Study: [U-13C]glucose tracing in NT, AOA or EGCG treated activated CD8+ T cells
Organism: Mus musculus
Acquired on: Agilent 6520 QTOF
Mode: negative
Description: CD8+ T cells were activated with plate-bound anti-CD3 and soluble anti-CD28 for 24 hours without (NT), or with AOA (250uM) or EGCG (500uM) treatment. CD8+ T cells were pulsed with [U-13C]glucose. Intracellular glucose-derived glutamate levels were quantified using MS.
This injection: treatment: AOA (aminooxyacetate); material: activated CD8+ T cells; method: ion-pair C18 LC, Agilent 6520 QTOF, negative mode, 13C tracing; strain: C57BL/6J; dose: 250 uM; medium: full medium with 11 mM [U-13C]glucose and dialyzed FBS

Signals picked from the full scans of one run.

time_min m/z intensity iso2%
1.57 459.013 1.4e3 -
1.57 489.005 1.3e3 -
1.58 375.002 2.6e3 -
1.58 351.005 2.3e3 -
1.58 385.003 2.0e3 -
1.58 234.998 1.7e3 -
1.58 267.002 1.6e3 -
1.58 228.998 1.6e3 -
1.58 105.995 1.2e3 -
1.58 359.001 2.5e3 -
1.58 268.997 2.4e3 -
1.58 317.006 1.9e3 -
1.58 331.000 1.9e3 -
1.58 453.008 1.7e3 -
1.58 463.010 1.5e3 -
1.58 483.015 1.4e3 -
1.58 535.012 1.4e3 -
1.58 479.013 1.3e3 -
1.58 339.003 3.2e3 -
1.58 325.000 2.4e3 -
1.58 307.003 2.2e3 -
1.58 117.019 2.1e3 -
1.58 487.011 1.9e3 -
1.58 236.994 1.6e3 -
1.58 310.997 1.5e3 -
1.58 485.009 1.4e3 -
1.59 444.768 4.3e3 -
1.59 448.764 3.9e3 -
1.59 355.008 3.1e3 -
1.59 136.863 2.8e3 -
1.59 348.996 2.5e3 -
1.59 289.006 2.2e3 -
1.59 365.004 1.9e3 -
1.59 425.006 1.7e3 -
1.59 210.884 1.7e3 -
1.59 260.997 1.4e3 -
1.59 350.866 4.2e3 -
1.59 560.874 1.7e3 -
1.59 459.004 1.5e3 -
1.59 475.009 1.4e3 -
1.60 291.005 2.9e3 -
1.60 143.071 1.8e3 -
1.60 384.999 1.8e3 -
1.60 465.011 1.5e3 -
1.60 252.999 1.4e3 -
1.60 377.000 3.2e3 -
1.60 393.002 2.4e3 -
1.60 238.994 1.8e3 -
1.60 116.926 1.6e3 -
1.61 387.016 2.7e3 -
1.61 335.001 2.0e3 -
1.61 433.010 2.0e3 -
1.61 277.145 1.5e3 -
1.61 192.991 1.3e3 -
1.61 291.007 3.1e3 -
1.61 241.004 2.9e3 -
1.61 449.007 1.9e3 -
1.61 349.005 1.4e3 -
1.61 551.017 1.4e3 -
1.61 311.003 1.3e3 -
1.62 278.990 1.9e3 -
1.62 256.994 1.8e3 -
1.62 413.006 1.7e3 -
1.62 223.012 1.5e3 -
1.62 162.994 1.3e3 -
1.62 225.000 1.5e3 -
1.62 210.994 1.2e3 -
1.62 134.893 2.6e3 39
1.63 262.998 1.8e3 -
1.63 303.006 1.5e3 -
1.63 221.079 1.3e3 -
1.63 168.994 1.2e3 -
1.63 236.992 1.3e3 -
1.64 431.183 2.4e3 -
1.64 280.998 2.1e3 -
1.64 421.154 2.0e3 -
1.64 271.136 2.5e3 -
1.64 318.999 2.5e3 -
1.64 317.002 1.9e3 -
1.64 242.993 1.6e3 -
1.65 115.039 2.9e3 -
1.65 115.040 2.5e3 -
1.65 271.224 2.2e3 -
1.65 197.807 2.0e3 -
1.65 193.086 1.9e3 -
1.65 195.811 1.4e3 -
1.66 119.035 1.9e3 -
1.66 359.005 1.9e3 -
1.66 191.007 1.7e3 -
1.67 162.996 3.1e3 -
1.67 293.177 1.9e3 -
1.67 185.081 1.8e3 -
1.68 278.996 1.4e3 -
1.69 357.001 3.2e3 -
1.69 387.010 2.7e3 -
1.69 280.996 2.5e3 -
1.69 385.008 2.2e3 -
1.69 313.002 2.1e3 -
1.69 501.012 1.9e3 -
1.69 395.001 1.8e3 -
1.69 379.003 1.8e3 -
1.69 744.955 1.7e3 -
1.69 299.006 1.6e3 -
1.69 485.014 1.6e3 -
1.69 411.002 1.5e3 -
1.69 254.031 1.4e3 -
1.69 523.008 1.4e3 -
1.69 188.951 1.3e3 -
1.69 533.014 1.3e3 -
1.69 391.001 4.5e3 -
1.69 423.005 4.1e3 -
1.69 339.003 3.6e3 -
1.69 630.964 3.5e3 -
1.69 405.010 3.4e3 60
1.69 437.009 3.0e3 -
1.69 192.994 2.9e3 -
1.69 324.998 2.8e3 -
1.69 408.997 2.7e3 -
1.69 242.990 2.6e3 -
1.69 344.996 2.6e3 -
1.69 401.007 2.5e3 -
1.69 289.008 2.5e3 -
1.69 419.008 2.5e3 -
1.69 694.960 2.5e3 -
1.69 353.005 2.5e3 -
1.69 174.999 2.3e3 -
1.69 292.996 2.3e3 -
1.69 383.013 2.3e3 -
1.69 417.007 2.1e3 -
1.69 451.011 2.1e3 -
1.69 285.002 2.1e3 -
1.69 101.000 2.1e3 -
1.69 453.007 2.0e3 -
1.69 459.006 1.9e3 -
1.69 317.005 1.9e3 -
1.69 399.015 1.8e3 -
1.69 427.003 1.7e3 -
1.69 365.011 1.7e3 -
1.69 465.011 1.7e3 -
1.69 381.006 1.6e3 -
1.69 267.004 1.6e3 -
1.69 491.006 1.5e3 -
1.69 515.018 1.4e3 -
1.69 513.012 1.3e3 -
1.69 495.016 1.3e3 -
1.69 211.000 1.2e3 -
1.69 503.006 1.2e3 -
1.70 355.009 3.5e3 -
1.70 580.972 3.5e3 -
1.70 207.003 3.1e3 -
1.70 287.002 2.8e3 -
1.70 255.014 2.7e3 -
1.70 301.003 2.6e3 -
1.70 256.999 2.5e3 -
1.70 159.007 2.5e3 -
1.70 151.025 2.1e3 -
1.70 333.007 2.0e3 -
1.70 223.009 1.8e3 -
1.70 381.001 1.8e3 -
1.70 269.137 1.8e3 -
1.70 445.003 1.6e3 -
1.70 349.008 1.5e3 -
1.70 644.971 1.4e3 -
1.70 347.005 1.4e3 -
1.70 429.019 1.3e3 -
1.70 321.005 3.0e3 -
1.70 351.008 2.5e3 -
1.70 237.000 2.3e3 -
1.70 230.995 2.3e3 -
1.70 186.998 2.2e3 -
1.70 335.006 1.9e3 -
1.70 251.006 1.8e3 -
1.70 216.993 1.8e3 -
1.70 205.003 1.5e3 -
1.70 142.991 1.4e3 -
1.70 202.999 1.3e3 -
1.71 241.007 4.3e3 -
1.71 214.990 3.2e3 -
1.71 337.008 2.8e3 -
1.71 218.999 2.2e3 -
1.71 271.008 2.1e3 -
1.71 142.994 1.5e3 -
1.71 239.001 1.5e3 -
1.71 253.002 1.7e3 -
1.71 90.018 1.5e3 -
1.71 189.002 1.5e3 -
1.71 273.013 3.9e3 -
1.71 223.012 2.5e3 -
1.71 191.009 2.3e3 -
1.71 168.995 1.5e3 -
1.72 242.994 1.9e3 -
1.72 92.995 3.4e3 -
1.72 127.001 3.2e3 -
1.72 212.998 2.1e3 -
1.72 430.997 1.8e3 -
1.73 246.996 2.0e3 -
1.73 392.998 1.8e3 -
1.73 133.006 1.6e3 -
1.73 348.999 1.5e3 -
1.73 180.988 3.4e3 -
1.73 157.049 2.9e3 -
1.73 255.010 1.4e3 -
1.73 234.992 1.4e3 -
1.73 242.989 1.4e3 -
1.74 278.986 2.0e3 -
1.74 284.997 1.5e3 -
1.74 407.004 1.4e3 -
1.74 513.015 1.3e3 -
1.74 212.994 1.6e3 -
1.75 150.996 2.1e3 -
1.75 370.997 1.5e3 -
1.75 216.997 1.3e3 -
1.76 118.992 1.5e3 -
1.76 228.996 1.3e3 -
1.76 115.920 3.7e3 -
1.76 330.999 1.8e3 -
1.77 264.995 1.8e3 -
1.77 312.999 1.4e3 -
1.77 409.008 1.4e3 -
1.77 411.008 1.4e3 -
1.78 162.992 2.1e3 -
1.78 369.004 1.7e3 -
1.78 132.922 3.9e3 -
1.78 369.000 2.0e3 -
1.78 179.034 1.8e3 -
1.78 283.007 1.6e3 -
1.78 247.001 1.6e3 -
1.78 267.005 1.4e3 -
1.79 195.810 3.1e3 -
1.79 153.066 2.8e3 -
1.79 101.933 2.2e3 -
1.79 335.001 1.6e3 -
1.79 467.010 1.5e3 -
1.79 252.996 1.9e3 -
1.79 385.003 1.8e3 -
1.79 199.804 1.5e3 -
1.79 207.002 1.4e3 -
1.79 211.002 1.2e3 -
1.80 197.807 3.6e3 -
1.80 134.894 2.5e3 -
1.80 305.003 1.9e3 -
1.80 192.995 1.4e3 -
1.80 273.011 2.4e3 -
1.80 236.996 2.1e3 -
1.80 186.987 1.7e3 -
1.80 145.923 1.5e3 -
1.80 186.003 1.4e3 -
1.80 191.004 1.3e3 -
1.80 114.991 2.4e3 -
1.80 186.000 1.6e3 -
1.81 355.006 2.3e3 -
1.81 121.029 1.3e3 -
1.81 218.991 3.3e3 -
1.81 129.018 3.3e3 -
1.81 234.993 1.5e3 -
1.82 401.085 4.5e3 -
1.82 249.974 3.4e3 -
1.82 268.997 3.4e3 -
1.82 106.005 1.7e3 -
1.82 74.007 1.3e3 -
1.83 455.006 4.6e3 -
1.83 391.004 4.5e3 -
1.83 415.004 4.1e3 -
1.83 281.005 4.1e3 -
1.83 357.001 4.0e3 -
1.83 371.001 3.9e3 -
1.83 250.999 3.8e3 -
1.83 571.014 3.6e3 -
1.83 260.996 3.5e3 -
1.83 188.999 3.0e3 -
1.83 159.065 2.9e3 -
1.83 653.015 2.9e3 -
1.83 207.002 2.3e3 -
1.83 205.001 2.0e3 -
1.83 505.015 4.5e3 -
1.83 485.005 4.5e3 -
1.83 515.009 4.5e3 -
1.83 625.015 4.4e3 -
1.83 289.004 4.4e3 -
1.83 583.014 4.4e3 -
1.83 487.007 4.4e3 -
1.83 569.019 4.4e3 -
1.83 519.012 4.4e3 -
1.83 439.008 4.4e3 -
1.83 553.014 4.4e3 -
1.83 551.013 4.3e3 -
1.83 453.004 4.3e3 -
1.83 389.004 4.3e3 -
1.83 567.013 4.2e3 -
1.83 619.021 4.2e3 -
1.83 535.012 4.2e3 -
1.83 603.017 4.2e3 -
1.83 601.018 4.2e3 -
1.83 421.006 4.1e3 -
1.83 669.024 4.1e3 -
1.83 471.009 4.1e3 -
1.83 503.013 4.1e3 -
1.83 657.019 4.0e3 -
1.83 585.015 4.0e3 -
1.83 236.996 3.8e3 -
1.83 633.017 3.8e3 -
1.83 675.015 3.7e3 -
1.83 238.997 3.6e3 -
1.83 489.278 3.4e3 -
1.83 649.019 3.3e3 -
1.83 681.012 3.3e3 -
1.83 171.064 3.2e3 -
1.83 693.016 2.7e3 -
1.83 715.022 2.6e3 -
1.84 673.019 4.6e3 -
1.84 695.017 4.5e3 -
1.84 643.016 4.5e3 -
1.84 621.018 4.5e3 -
1.84 217.012 4.4e3 -
1.84 459.293 4.4e3 -
1.84 709.022 4.4e3 -
1.84 393.010 4.2e3 -
1.84 655.022 4.2e3 -
1.84 313.002 4.2e3 -
1.84 705.022 4.0e3 -
1.84 451.319 4.0e3 -
1.84 687.023 4.0e3 -
1.84 617.017 3.9e3 -
1.84 637.024 3.8e3 -
1.84 723.020 3.8e3 -
1.84 661.014 3.7e3 -
1.84 727.021 3.6e3 -
1.84 681.004 3.5e3 -
1.84 671.020 3.5e3 -
1.84 635.020 3.5e3 -
1.84 651.022 3.4e3 -
1.84 649.012 3.4e3 -
1.84 741.022 3.4e3 -
1.84 683.023 3.4e3 -
1.84 689.020 3.4e3 -
1.84 665.020 3.3e3 -
1.84 713.014 3.3e3 -
1.84 745.016 3.3e3 -
1.84 701.022 3.3e3 -
1.84 703.020 3.3e3 -
1.84 142.992 3.2e3 -
1.84 719.025 3.2e3 -
1.84 667.021 3.1e3 -
1.84 685.021 3.1e3 -
1.84 707.020 3.1e3 -
1.84 679.015 3.0e3 -
1.84 721.019 3.0e3 -
1.84 697.021 2.9e3 -
1.84 699.020 2.8e3 -
1.84 725.019 2.8e3 -
1.84 729.020 2.7e3 -
1.84 731.014 2.6e3 -
1.84 737.024 2.6e3 -
1.84 210.999 2.6e3 -
1.84 753.020 2.6e3 -
1.84 717.021 2.5e3 -
1.84 755.025 2.5e3 -
1.84 743.017 2.4e3 -
1.84 739.019 2.4e3 -
1.84 733.019 2.4e3 -
1.84 735.019 2.4e3 -
1.84 190.998 2.4e3 -
1.84 773.015 2.4e3 -
1.84 769.025 2.3e3 -
1.84 757.018 2.3e3 -
1.84 777.019 2.3e3 -
1.84 711.019 2.2e3 -
1.84 791.019 2.2e3 -
1.84 749.026 2.2e3 -
1.84 763.019 2.2e3 -
1.84 747.021 2.1e3 -
1.84 785.025 2.1e3 -
1.84 765.026 2.0e3 -
1.84 795.013 2.0e3 -
1.84 761.023 1.9e3 -
1.84 803.021 1.9e3 -
1.84 787.025 1.9e3 -
1.84 767.024 1.9e3 -
1.84 92.034 1.9e3 -
1.84 779.023 1.8e3 -
1.84 809.022 1.8e3 -
1.84 775.019 1.8e3 -
1.84 817.025 1.7e3 -
1.84 783.018 1.7e3 -
1.84 789.020 1.6e3 -
1.84 781.017 1.6e3 -
1.84 813.018 1.5e3 -
1.84 799.022 1.5e3 -
1.84 807.015 1.4e3 -
1.84 496.021 1.4e3 -
1.84 468.004 1.3e3 -
1.84 657.016 3.3e3 -
1.84 172.998 3.1e3 -
1.84 454.111 3.1e3 -
1.84 759.020 2.9e3 -
1.84 73.029 2.3e3 -
1.84 379.220 2.2e3 -
1.84 483.301 2.2e3 -
1.84 823.019 1.7e3 -
1.84 797.021 1.6e3 -
